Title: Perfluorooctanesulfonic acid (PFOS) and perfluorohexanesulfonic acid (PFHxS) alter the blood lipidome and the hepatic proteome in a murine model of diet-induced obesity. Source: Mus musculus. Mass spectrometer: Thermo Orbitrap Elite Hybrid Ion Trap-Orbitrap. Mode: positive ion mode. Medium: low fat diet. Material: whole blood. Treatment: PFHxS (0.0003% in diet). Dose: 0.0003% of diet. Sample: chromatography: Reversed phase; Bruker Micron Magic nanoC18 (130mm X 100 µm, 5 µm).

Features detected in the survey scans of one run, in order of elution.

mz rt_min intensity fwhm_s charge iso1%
551.381 53.04 1.7e3 35 - -
739.650 53.04 1.6e3 45 - -
1150.324 53.04 1.5e3 68 - -
801.161 53.04 1.4e3 40 - -
624.387 53.04 1.4e3 52 - -
836.541 53.04 1.2e3 96 - -
765.526 53.04 1.1e3 47 - -
529.399 53.11 1.0e4 35 1 23
762.527 53.11 8.0e3 133 1 52
622.370 53.11 2.7e3 71 - -
650.402 53.11 2.2e3 40 - -
1074.306 53.11 2.1e3 102 1 72
710.181 53.11 1.8e3 116 - -
938.538 53.11 1.7e3 52 - -
692.413 53.11 1.7e3 78 - -
811.489 53.11 1.7e3 47 - -
908.238 53.11 1.6e3 35 1 79
570.355 53.11 1.6e3 35 - -
723.438 53.11 1.6e3 41 - -
791.247 53.11 1.5e3 52 - -
680.413 53.11 1.4e3 69 - -
759.638 53.11 1.4e3 36 - -
706.429 53.11 1.4e3 38 - -
858.584 53.11 1.4e3 79 - -
532.736 53.11 1.2e3 43 - -
690.396 53.11 1.2e3 43 - -
601.088 53.19 2.0e3 27 - -
400.272 53.19 1.7e3 62 - -
836.199 53.19 1.7e3 71 - -
654.398 53.19 1.5e3 34 - -
500.933 53.19 1.4e3 41 - -
780.466 53.19 1.1e3 37 - -
850.250 53.25 7.5e3 89 1 66
449.149 53.25 7.2e3 23 1 20
1002.285 53.25 3.7e3 92 1 43
767.464 53.25 1.8e3 44 - -
702.213 53.25 1.6e3 71 - -
799.181 53.25 1.2e3 32 - -
928.247 53.25 1.2e3 47 - -
1186.308 53.25 1.2e3 36 - -
